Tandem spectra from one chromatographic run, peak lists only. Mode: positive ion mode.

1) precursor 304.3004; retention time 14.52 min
(91.053 40)
(163.119 22)
(189.024 29)
(198.224 38)
(212.129 28)
(212.237 100)
(229.808 11)
(234.925 23)
(263.097 20)
(264.055 19)
(280.904 29)

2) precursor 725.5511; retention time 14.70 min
(146.980 24)
(184.072 49)
(361.274 53)
(362.273 27)
(363.289 27)
(364.256 20)
(484.286 20)
(542.492 26)
(543.481 19)
(585.536 19)
(666.470 58)
(667.483 34)
(722.508 34)
(725.554 100)

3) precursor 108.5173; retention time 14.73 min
(77.998 29)
(89.950 24)
(96.008 36)
(97.946 14)
(98.015 100)
(98.127 36)
(106.015 26)

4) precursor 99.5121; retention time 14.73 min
(77.998 3)
(79.000 6)
(87.006 8)
(87.989 5)
(88.005 34)
(89.001 4)
(92.945 2)
(96.008 8)
(96.985 3)
(97.010 100)
(97.053 5)
(98.008 7)

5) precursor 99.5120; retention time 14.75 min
(78.998 11)
(79.996 3)
(88.004 28)
(96.972 2)
(97.009 100)
(98.009 10)

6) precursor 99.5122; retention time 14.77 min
(78.998 2)
(81.934 2)
(87.004 14)
(88.005 38)
(88.998 8)
(96.011 5)
(97.009 100)
(97.030 4)
(97.102 3)
(98.006 12)

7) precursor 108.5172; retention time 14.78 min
(78.014 9)
(85.005 6)
(87.004 14)
(88.004 10)
(89.006 6)
(93.010 7)
(96.009 10)
(97.008 6)
(97.039 6)
(98.014 100)
(98.951 10)
(100.013 7)
(105.015 6)
(106.015 21)

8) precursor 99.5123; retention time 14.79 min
(79.000 4)
(83.995 2)
(88.005 31)
(89.000 3)
(96.007 2)
(97.010 100)
(98.006 9)

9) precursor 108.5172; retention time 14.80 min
(78.000 15)
(86.007 24)
(86.034 7)
(87.002 32)
(88.003 18)
(92.948 8)
(95.011 17)
(96.010 41)
(97.010 17)
(98.013 100)
(99.016 16)
(99.946 11)
(105.000 8)
(106.012 10)

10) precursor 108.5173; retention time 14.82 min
(77.925 3)
(77.999 4)
(78.015 3)
(86.007 36)
(87.004 100)
(90.947 4)
(95.012 25)
(96.009 48)
(97.014 3)
(97.950 4)
(98.013 51)
(99.947 9)
(100.014 5)
(104.999 3)

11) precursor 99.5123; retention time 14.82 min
(78.000 3)
(78.999 4)
(87.004 64)
(88.005 43)
(89.003 3)
(90.948 11)
(93.003 2)
(95.012 2)
(96.009 56)
(97.010 100)
(98.007 14)

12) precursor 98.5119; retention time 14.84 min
(74.940 2)
(77.998 6)
(86.005 4)
(87.004 100)
(88.006 8)
(90.948 5)
(95.011 6)
(96.010 79)
(97.009 19)

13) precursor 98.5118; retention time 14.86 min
(77.999 5)
(86.006 7)
(87.004 100)
(90.947 5)
(95.011 9)
(96.009 86)
(97.009 8)

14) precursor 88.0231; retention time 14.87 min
(74.937 4)
(78.000 22)
(82.998 5)
(84.964 6)
(86.006 100)

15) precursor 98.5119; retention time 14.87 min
(77.998 5)
(86.007 5)
(87.004 100)
(90.948 5)
(95.011 4)
(96.009 70)
(97.009 5)

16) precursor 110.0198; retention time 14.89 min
(77.999 9)
(86.006 9)
(87.004 100)
(90.948 4)
(95.012 6)
(96.009 68)
(97.008 2)
(98.014 10)
(99.013 45)
(99.948 5)
(105.015 5)
(108.019 4)
(110.020 6)

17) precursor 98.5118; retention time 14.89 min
(77.999 9)
(86.006 9)
(87.004 100)
(90.947 6)
(95.011 5)
(96.009 90)

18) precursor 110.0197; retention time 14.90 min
(77.999 8)
(82.996 3)
(86.007 7)
(87.004 100)
(90.948 4)
(95.012 6)
(96.009 62)
(98.014 7)
(99.013 42)
(99.947 5)
(105.014 7)
(108.019 4)
(110.020 3)

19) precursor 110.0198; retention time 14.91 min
(78.000 10)
(86.006 9)
(87.004 100)
(90.947 4)
(95.012 5)
(96.009 56)
(98.015 7)
(99.013 38)
(99.948 5)
(105.015 7)
(108.018 4)
(110.019 3)

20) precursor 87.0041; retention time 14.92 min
(78.000 20)
(87.004 100)

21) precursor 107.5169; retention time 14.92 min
(77.002 17)
(79.020 27)
(86.007 100)
(87.003 21)
(88.951 18)
(89.921 24)
(90.022 16)
(90.946 20)
(95.011 62)
(97.951 52)
(97.988 44)
(98.924 15)
(104.999 27)
(105.999 20)

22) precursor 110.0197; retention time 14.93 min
(77.999 11)
(86.006 8)
(87.004 100)
(90.008 2)
(95.011 5)
(96.009 60)
(97.009 2)
(98.013 8)
(99.013 33)
(99.949 4)
(105.014 6)
(110.020 3)

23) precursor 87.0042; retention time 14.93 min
(77.999 6)
(87.004 100)

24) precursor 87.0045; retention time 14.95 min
(74.939 2)
(78.000 8)
(81.939 3)
(84.960 13)
(87.004 100)

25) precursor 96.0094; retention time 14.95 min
(77.003 2)
(77.999 6)
(85.007 3)
(86.007 32)
(87.004 100)
(90.948 8)
(96.009 51)

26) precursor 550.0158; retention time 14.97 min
(115.959 9)
(133.969 19)
(184.950 4)
(282.885 4)
(525.998 5)
(526.494 4)
(526.993 99)
(527.495 30)
(527.998 7)
(537.506 9)
(537.998 4)
(538.500 100)
(539.002 28)
(539.500 10)

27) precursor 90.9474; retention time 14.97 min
(78.000 12)
(87.004 100)
(88.023 2)
(89.002 2)
(90.948 20)

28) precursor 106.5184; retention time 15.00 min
(77.942 40)
(79.022 76)
(79.977 23)
(84.018 28)
(85.006 23)
(86.008 100)
(87.003 26)
(89.940 32)
(90.949 75)
(95.012 57)
(95.952 34)
(97.986 25)
(99.935 41)
(101.955 27)

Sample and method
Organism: Mus musculus
Acquired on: maXis
Dataset: CalTech murine model autism study
Keywords: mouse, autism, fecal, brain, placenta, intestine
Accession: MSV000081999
